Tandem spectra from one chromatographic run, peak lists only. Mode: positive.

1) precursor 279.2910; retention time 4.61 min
{"Mz": [149.109, 191.117, 201.104, 205.113, 218.211, 219.130, 223.273, 233.216, 237.992],
 "ab": [100, 2, 13, 78, 4, 50, 2, 5, 5]}

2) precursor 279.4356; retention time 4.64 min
{"Mz": [149.111, 167.092, 191.117, 201.171, 205.123, 219.111, 223.175],
 "ab": [100, 3, 2, 9, 56, 64, 4]}

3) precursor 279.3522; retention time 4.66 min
{"Mz": [149.124, 167.099, 191.172, 201.091, 205.079, 209.180, 217.179, 219.117, 223.257, 255.867, 261.292],
 "ab": [100, 6, 2, 12, 34, 4, 3, 77, 4, 3, 7]}

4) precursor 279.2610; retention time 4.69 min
{"Mz": [149.136, 172.117, 201.136, 203.180, 205.148, 219.148, 223.180, 237.992, 261.148],
 "ab": [100, 3, 16, 3, 51, 51, 3, 3, 2]}

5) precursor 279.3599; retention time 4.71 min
{"Mz": [149.122, 167.177, 173.180, 191.221, 201.113, 204.248, 205.135, 219.130, 223.136, 257.024, 261.101],
 "ab": [100, 5, 3, 7, 19, 4, 35, 72, 3, 3, 4]}

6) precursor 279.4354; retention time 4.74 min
{"Mz": [149.141, 201.060, 204.117, 205.101, 219.128, 220.023, 223.194, 233.132, 255.023],
 "ab": [100, 10, 3, 53, 34, 3, 7, 3, 2]}

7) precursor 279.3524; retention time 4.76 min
{"Mz": [149.129, 201.134, 205.141, 208.930, 219.139, 220.086, 221.273, 256.961, 261.155],
 "ab": [100, 13, 36, 4, 41, 3, 2, 4, 4]}

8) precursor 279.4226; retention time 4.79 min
{"Mz": [149.108, 192.211, 201.184, 205.137, 206.030, 215.273, 219.138, 261.229],
 "ab": [100, 2, 17, 43, 2, 2, 93, 4]}

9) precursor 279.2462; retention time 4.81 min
{"Mz": [149.139, 201.104, 205.135, 219.070, 219.218, 223.102],
 "ab": [100, 5, 42, 30, 3, 3]}

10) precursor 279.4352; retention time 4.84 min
{"Mz": [149.109, 191.109, 201.137, 205.111, 219.146, 231.211],
 "ab": [100, 4, 11, 45, 65, 3]}

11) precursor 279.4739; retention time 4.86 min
{"Mz": [149.094, 167.098, 191.198, 201.175, 205.123, 206.179, 219.166, 260.773],
 "ab": [100, 4, 2, 20, 77, 3, 81, 2]}

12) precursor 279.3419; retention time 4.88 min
{"Mz": [149.116, 151.148, 201.109, 204.816, 205.139, 214.992, 215.216, 219.144, 223.134],
 "ab": [100, 2, 3, 8, 34, 3, 4, 55, 9]}

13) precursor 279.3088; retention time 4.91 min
{"Mz": [148.809, 149.154, 201.163, 205.088, 219.138, 243.242],
 "ab": [4, 100, 5, 37, 67, 2]}

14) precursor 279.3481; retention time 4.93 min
{"Mz": [149.118, 201.110, 205.153, 219.116, 223.192, 229.055],
 "ab": [100, 12, 48, 59, 4, 2]}

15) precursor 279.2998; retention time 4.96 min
{"Mz": [149.121, 191.026, 201.167, 204.823, 205.137, 219.122, 242.211, 256.005],
 "ab": [100, 2, 6, 4, 41, 63, 2, 3]}

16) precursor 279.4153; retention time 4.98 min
{"Mz": [149.111, 167.086, 173.180, 201.126, 202.932, 205.105, 219.158, 223.183, 249.273, 261.229],
 "ab": [100, 4, 3, 17, 3, 39, 52, 3, 3, 4]}

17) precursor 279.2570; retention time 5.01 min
{"Mz": [138.054, 149.126, 167.028, 187.017, 189.242, 190.242, 191.055, 201.144, 202.179, 205.130, 219.143, 219.262, 223.172, 263.232],
 "ab": [3, 100, 4, 5, 2, 3, 4, 6, 3, 41, 21, 3, 3, 2]}

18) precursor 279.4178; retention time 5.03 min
{"Mz": [149.122, 201.134, 205.092, 209.179, 219.131, 223.217, 253.117, 261.320],
 "ab": [100, 16, 48, 3, 89, 4, 4, 3]}

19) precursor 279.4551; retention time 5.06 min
{"Mz": [149.134, 191.149, 201.121, 205.135, 219.122, 223.203],
 "ab": [100, 2, 5, 53, 62, 2]}

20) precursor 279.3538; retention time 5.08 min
{"Mz": [149.106, 167.148, 201.125, 205.120, 215.176, 219.155, 223.118, 225.273, 260.065, 261.148],
 "ab": [100, 3, 6, 55, 3, 53, 5, 2, 3, 2]}

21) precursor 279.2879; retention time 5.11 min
{"Mz": [147.148, 149.118, 167.117, 173.149, 191.085, 201.166, 205.165, 219.120, 223.121, 243.305],
 "ab": [4, 100, 3, 3, 2, 13, 33, 67, 4, 2]}

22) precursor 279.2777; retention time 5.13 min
{"Mz": [149.108, 191.213, 201.241, 203.905, 205.125, 219.120, 223.170, 261.272],
 "ab": [100, 4, 5, 2, 52, 53, 3, 2]}

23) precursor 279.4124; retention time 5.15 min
{"Mz": [149.137, 150.050, 167.123, 201.140, 205.106, 219.112, 223.267, 255.054, 261.176],
 "ab": [97, 3, 6, 22, 47, 100, 5, 3, 10]}

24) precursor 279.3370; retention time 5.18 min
{"Mz": [149.113, 188.992, 191.169, 201.118, 205.188, 219.154, 223.130, 261.154],
 "ab": [100, 3, 2, 11, 39, 60, 2, 5]}

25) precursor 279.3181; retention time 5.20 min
{"Mz": [143.180, 149.098, 191.054, 201.094, 205.114, 219.140, 243.207],
 "ab": [2, 100, 4, 8, 51, 56, 2]}

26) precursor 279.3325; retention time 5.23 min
{"Mz": [149.110, 201.138, 205.143, 219.128, 261.243],
 "ab": [100, 16, 47, 58, 5]}

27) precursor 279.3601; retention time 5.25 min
{"Mz": [149.129, 155.023, 173.117, 191.121, 201.128, 205.117, 215.179, 219.127, 223.146, 243.064, 256.138],
 "ab": [100, 4, 3, 6, 12, 31, 4, 80, 2, 6, 5]}

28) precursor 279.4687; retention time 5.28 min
{"Mz": [149.117, 191.151, 201.143, 205.175, 215.210, 219.131, 237.054, 261.151],
 "ab": [100, 6, 15, 50, 2, 38, 2, 4]}

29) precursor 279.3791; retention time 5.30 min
{"Mz": [149.121, 161.179, 165.211, 179.179, 187.149, 191.128, 201.071, 205.110, 219.102, 243.037],
 "ab": [100, 3, 3, 3, 2, 6, 14, 49, 71, 3]}

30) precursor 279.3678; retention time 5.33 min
{"Mz": [149.099, 191.148, 201.123, 203.989, 204.861, 205.171, 219.120, 223.142, 256.023, 261.903],
 "ab": [100, 2, 12, 3, 8, 42, 57, 6, 5, 2]}

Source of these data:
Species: Chlosyne lacinia
This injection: method: positive mode, ion trap; extract: methanol:water 7:3
Title: C.lacinia e T. diversifolia
MassIVE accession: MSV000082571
